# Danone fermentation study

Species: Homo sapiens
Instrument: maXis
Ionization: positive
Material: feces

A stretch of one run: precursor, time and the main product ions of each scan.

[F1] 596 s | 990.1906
> (101.094,103)
> (117.091,236)
> (175.132,214)
> (273.195,107)
> (371.245,109)
> (388.280,101)
> (389.260,112)
> (445.288,120)
> (447.298,90)
> (505.322,162)
> (545.366,164)
> (563.383,238)
> (621.406,112)
> (679.463,190)
> (737.510,177)
> (738.496,107)
> (795.544,155)
> (796.539,136)
> (853.589,109)
> (854.611,98)
> (898.205,94)
> (902.604,131)
> (911.612,300)
> (912.632,199)
> (961.161,107)
> (967.644,98)
> (978.706,103)
> (986.198,343)
> (986.708,208)
> (987.220,1050)
> (987.720,789)
> (987.878,92)
> (988.220,1003)
> (988.412,103)
> (988.680,1984)
> (990.191,10000)

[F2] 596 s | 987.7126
> (87.042,1362)
> (99.080,1557)
> (115.073,1338)
> (117.089,1727)
> (175.134,2214)
> (186.120,2457)
> (233.174,2531)
> (331.215,1265)
> (389.250,2044)
> (429.283,1557)
> (447.287,1411)
> (447.316,1775)
> (561.369,1046)
> (563.294,1095)
> (564.380,1217)
> (621.420,2312)
> (677.444,1435)
> (679.459,2336)
> (680.454,1825)
> (737.504,2068)
> (738.504,1849)
> (783.862,1070)
> (795.558,1533)
> (796.564,2068)
> (853.589,2457)
> (911.633,1654)
> (932.791,1192)
> (966.155,1533)
> (969.677,1533)
> (983.607,1387)
> (984.207,1387)
> (984.736,1849)
> (985.208,1849)
> (986.017,1168)
> (986.190,4256)
> (987.717,10000)

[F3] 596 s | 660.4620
> (81.031,4480)
> (87.041,3438)
> (99.078,1849)
> (117.089,5444)
> (157.122,2213)
> (159.138,1459)
> (175.131,2057)
> (215.147,3464)
> (233.171,1432)
> (244.167,3152)
> (247.830,4661)
> (248.160,2266)
> (255.161,1719)
> (267.185,1849)
> (325.224,1744)
> (329.193,1406)
> (380.246,2396)
> (389.255,1744)
> (408.260,2031)
> (409.272,1849)
> (445.271,2109)
> (447.295,1979)
> (466.295,1406)
> (467.310,1719)
> (467.809,1432)
> (496.336,2135)
> (505.345,2448)
> (621.414,2109)
> (657.093,1641)
> (657.440,9351)
> (657.509,1615)
> (657.779,10000)
> (658.109,5806)
> (658.458,3230)
> (658.505,1797)
> (658.769,1588)

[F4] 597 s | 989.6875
> (81.029,145)
> (87.043,188)
> (99.079,185)
> (117.089,285)
> (175.133,98)
> (233.172,190)
> (255.157,115)
> (337.103,124)
> (365.130,98)
> (389.255,164)
> (390.255,115)
> (429.287,111)
> (445.279,102)
> (448.306,126)
> (505.334,209)
> (506.340,268)
> (563.373,273)
> (621.412,322)
> (622.417,113)
> (659.451,102)
> (679.473,317)
> (680.466,130)
> (737.495,217)
> (795.537,315)
> (797.548,121)
> (851.565,141)
> (853.589,296)
> (911.639,198)
> (960.674,296)
> (985.219,145)
> (986.179,294)
> (986.690,241)
> (987.206,1721)
> (987.706,1693)
> (988.095,130)
> (989.687,10000)

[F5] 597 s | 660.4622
> (87.042,2563)
> (99.081,2246)
> (101.093,1229)
> (117.091,3940)
> (157.123,1526)
> (175.134,2224)
> (200.128,1440)
> (215.145,4639)
> (233.173,1927)
> (244.158,1843)
> (247.146,1250)
> (247.829,3918)
> (248.162,1334)
> (267.176,3813)
> (331.205,1567)
> (331.228,2246)
> (343.245,1440)
> (351.233,1250)
> (379.241,2076)
> (380.248,1420)
> (389.256,2267)
> (409.265,3284)
> (438.286,3411)
> (438.787,1334)
> (447.298,2437)
> (467.314,1610)
> (506.357,1440)
> (545.375,1271)
> (563.380,2690)
> (603.402,1526)
> (621.436,1864)
> (656.763,1927)
> (657.441,10000)
> (657.778,8579)
> (658.104,5000)
> (658.443,3071)

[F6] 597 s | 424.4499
> (90.975,266)
> (119.955,133)
> (127.147,163)
> (147.956,222)
> (172.155,237)
> (180.984,126)
> (190.900,126)
> (202.207,170)
> (205.123,141)
> (228.229,222)
> (232.116,303)
> (237.054,155)
> (258.883,237)
> (284.283,133)
> (293.081,141)
> (293.117,252)
> (297.104,148)
> (311.198,237)
> (330.259,141)
> (337.105,407)
> (351.829,141)
> (363.130,192)
> (365.138,244)
> (367.343,281)
> (377.319,170)
> (379.302,252)
> (384.372,192)
> (385.366,155)
> (397.214,170)
> (402.046,178)
> (406.155,148)
> (421.220,141)
> (422.165,200)
> (422.230,748)
> (422.435,163)
> (424.452,10000)

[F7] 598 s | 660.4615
> (81.029,3542)
> (99.079,5205)
> (115.072,3025)
> (117.092,6514)
> (175.133,3459)
> (186.127,2070)
> (215.150,1935)
> (233.177,1744)
> (244.170,6021)
> (247.159,1962)
> (248.163,2152)
> (267.172,3896)
> (273.185,2017)
> (291.221,1689)
> (306.200,1689)
> (313.193,2751)
> (351.221,2426)
> (380.253,5366)
> (389.250,4958)
> (438.787,1716)
> (445.274,1826)
> (447.287,2397)
> (496.326,2371)
> (503.313,1826)
> (505.332,7520)
> (506.344,2344)
> (603.414,1744)
> (621.422,2588)
> (657.289,2070)
> (657.395,1853)
> (657.439,10000)
> (657.533,1826)
> (657.774,7632)
> (658.108,6592)
> (658.445,3215)
> (658.771,2808)

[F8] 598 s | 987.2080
> (81.030,898)
> (99.078,599)
> (117.089,839)
> (157.101,839)
> (175.133,795)
> (255.154,471)
> (302.714,488)
> (337.107,488)
> (371.239,539)
> (387.233,513)
> (447.289,812)
> (505.336,1249)
> (563.372,1232)
> (564.377,667)
> (621.422,1044)
> (622.414,770)
> (679.464,2429)
> (680.468,471)
> (737.501,898)
> (795.540,1471)
> (796.553,958)
> (853.591,1625)
> (854.580,1104)
> (901.591,812)
> (911.640,839)
> (912.636,770)
> (965.652,582)
> (966.148,556)
> (966.188,599)
> (966.713,479)
> (969.662,1385)
> (978.688,804)
> (984.746,916)
> (985.221,1044)
> (987.207,10000)

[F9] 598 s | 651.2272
> (108.086,542)
> (117.087,316)
> (233.176,393)
> (259.851,302)
> (273.186,313)
> (337.105,10000)
> (338.107,1877)
> (339.113,357)
> (647.424,429)
> (647.769,316)
> (648.103,3340)
> (648.443,3926)
> (648.769,1620)
> (649.113,1172)
> (649.416,324)
> (649.451,539)

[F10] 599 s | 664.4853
> (81.030,4182)
> (87.042,3984)
> (99.080,5000)
> (117.090,10000)
> (175.132,4780)
> (186.122,6694)
> (215.145,7529)
> (233.174,4463)
> (235.161,3047)
> (244.161,4602)
> (247.830,6533)
> (267.178,7788)
> (273.186,5796)
> (302.200,3706)
> (325.223,4263)
> (331.230,3186)
> (351.227,2908)
> (380.249,3247)
> (389.254,4780)
> (409.264,4402)
> (438.293,3904)
> (438.789,3984)
> (447.295,9062)
> (467.309,5459)
> (467.807,3047)
> (496.328,3167)
> (505.331,6294)
> (525.353,2908)
> (563.373,5459)
> (621.422,5718)
> (661.947,3167)

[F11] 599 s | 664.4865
> (81.030,6006)
> (87.042,6162)
> (99.080,5781)
> (101.096,4180)
> (115.075,3457)
> (117.090,10000)
> (175.131,5200)
> (186.124,9546)
> (215.146,5679)
> (228.819,3115)
> (244.166,4065)
> (247.830,6401)
> (248.163,3342)
> (267.180,9067)
> (302.213,3130)
> (305.871,5806)
> (306.205,3386)
> (331.210,3145)
> (344.903,4106)
> (363.913,4221)
> (380.249,4829)
> (389.250,5781)
> (409.268,4009)
> (438.291,5566)
> (438.788,4475)
> (447.296,6641)
> (467.310,4661)
> (467.816,3257)
> (496.328,3115)
> (563.374,5073)
> (621.417,3513)

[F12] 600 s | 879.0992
> (99.083,622)
> (157.123,1124)
> (158.125,293)
> (179.116,311)
> (218.119,320)
> (229.137,311)
> (262.197,302)
> (305.868,302)
> (337.103,430)
> (371.242,347)
> (431.307,320)
> (437.789,356)
> (438.312,338)
> (461.328,329)
> (496.323,293)
> (503.309,393)
> (563.354,484)
> (591.358,311)
> (667.777,347)
> (671.433,411)
> (783.895,375)
> (784.205,329)
> (800.509,302)
> (835.578,402)
> (842.680,302)
> (843.542,320)
> (855.605,795)
> (856.092,1234)
> (875.599,695)
> (876.124,1234)
> (876.291,622)
> (876.627,2450)
> (877.127,978)
> (877.570,484)
> (879.103,10000)
